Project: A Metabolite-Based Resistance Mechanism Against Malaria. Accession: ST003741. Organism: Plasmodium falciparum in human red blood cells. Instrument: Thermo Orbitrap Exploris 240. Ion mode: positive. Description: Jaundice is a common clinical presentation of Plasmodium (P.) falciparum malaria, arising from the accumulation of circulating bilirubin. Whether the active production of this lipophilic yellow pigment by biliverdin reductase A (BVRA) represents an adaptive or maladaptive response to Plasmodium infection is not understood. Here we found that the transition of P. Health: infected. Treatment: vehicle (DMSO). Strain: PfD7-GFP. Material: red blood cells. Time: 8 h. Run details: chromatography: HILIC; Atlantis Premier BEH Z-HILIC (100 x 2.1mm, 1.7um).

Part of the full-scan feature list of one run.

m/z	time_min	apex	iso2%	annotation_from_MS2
133.060	10.12	7.4e5	-
74.096	10.15	1.5e7	-
74.096	10.16	1.5e7	-
133.060	10.18	4.0e6	-
74.096	10.19	1.4e7	-
133.060	10.24	6.0e6	1
106.050	10.24	9.6e5	-
258.110	10.26	1.2e7	1	C8H21NO6P+
280.091	10.27	1.9e6	-
296.065	10.27	1.7e6	7	C8H20NO6P [M+K]+
263.082	10.27	6.7e5	6
74.096	10.30	1.5e7	-
220.105	10.33	5.8e5	-
236.079	10.33	5.8e5	8
146.165	10.35	1.6e6	-	spermidine, C7H19N3 [M+H]+
74.096	10.36	1.5e7	-
74.096	10.39	1.5e7	-
111.091	10.39	1.1e6	-	C6H11N2+
74.096	10.46	1.4e7	-
74.096	10.53	1.4e7	-
74.096	10.56	1.4e7	-
231.097	10.56	2.1e6	1
384.187	10.56	5.7e5	-
111.091	10.61	1.0e6	-	C6H11N2+
230.113	10.66	8.2e5	-
195.079	10.73	6.6e5	4	C6H15N2O3S+
74.096	10.75	1.5e7	-
111.091	10.75	1.0e6	-	C6H11N2+
74.096	10.78	1.4e7	-
74.096	10.86	1.4e7	-
111.091	10.86	1.0e6	-	C6H11N2+
176.103	10.86	7.3e5	-	Citrulline, C6H13N3O3 [M+H]+
203.150	10.90	1.4e6	-	C8H19N4O2+
153.077	10.95	5.6e5	-
74.096	10.97	1.4e7	-
148.060	11.00	2.1e7	1
198.123	11.00	1.8e6	1	C9H16N3O2+
130.050	11.00	1.5e6	-
149.063	11.00	1.1e6	-
153.077	11.00	8.6e5	-
84.044	11.00	5.7e5	-	C4H6NO+
417.197	11.03	3.7e6	3
74.096	11.09	1.3e7	-
375.223	11.09	2.2e6	2
111.091	11.26	8.7e5	-	C6H11N2+
74.096	11.28	1.3e7	-
347.093	11.29	1.3e6	9	C10H23N2O7S2+
308.090	11.34	7.4e6	4
330.072	11.34	7.3e5	4
74.096	11.37	1.3e7	-
74.096	11.40	1.3e7	-
111.091	11.40	8.6e5	-	C6H11N2+
74.096	11.60	1.3e7	-
74.096	11.65	1.4e7	-
74.096	11.66	1.4e7	-
179.128	11.68	2.4e6	-
74.096	11.71	1.4e7	-
369.249	11.71	4.5e6	-	C18H33N4O4+
185.128	11.72	1.0e6	-
206.151	11.75	3.9e6	-
74.096	11.79	1.5e7	-
111.091	11.79	8.7e5	-	C6H11N2+
74.096	11.82	1.4e7	-
179.128	11.83	5.9e6	-
357.249	11.85	2.6e7	2
349.054	11.85	8.7e6	-	Inosine-5'-monophosphate, C10H13N4O8P [M+H]+
214.647	11.86	6.6e5	-
350.057	11.91	9.2e5	-
371.036	11.91	8.7e5	-
134.045	11.91	8.1e5	-	Aspartic acid, C4H7NO4 [M+H]+
137.045	11.91	6.1e5	-	C5H5N4O+
74.096	11.92	1.3e7	-
74.096	11.99	1.3e7	-
156.076	12.05	9.9e6	-
123.055	12.09	5.7e5	-
156.076	12.11	1.6e7	-
74.096	12.11	1.1e7	-
162.097	12.11	4.1e6	-
146.165	12.11	1.2e6	-	spermidine, C7H19N3 [M+H]+
123.055	12.15	8.4e5	-
242.641	12.15	5.7e5	-
74.096	12.22	1.2e7	-
123.055	12.23	1.4e6	-
74.096	12.25	1.3e7	-
189.159	12.26	2.0e7	-	Nepsilon,nepsilon,nepsilon-trimethyllysine, C9H20N2O2 [M+H]+
123.055	12.31	7.2e6	-
664.115	12.32	3.0e7	5
73.791	12.32	1.2e6	-
686.097	12.32	6.5e5	-
225.126	12.34	5.6e5	5	C8H21N2O3S+
123.055	12.35	8.1e6	-
123.055	12.37	9.0e6	-
484.276	12.39	2.0e6	3
74.096	12.42	1.1e7	-
586.336	12.42	8.0e5	-
242.641	12.43	4.1e6	-
246.181	12.46	3.2e6	-	C11H24N3O3+
146.165	12.46	1.3e6	-	spermidine, C7H19N3 [M+H]+
74.096	12.49	1.2e7	-
74.096	12.53	1.2e7	-
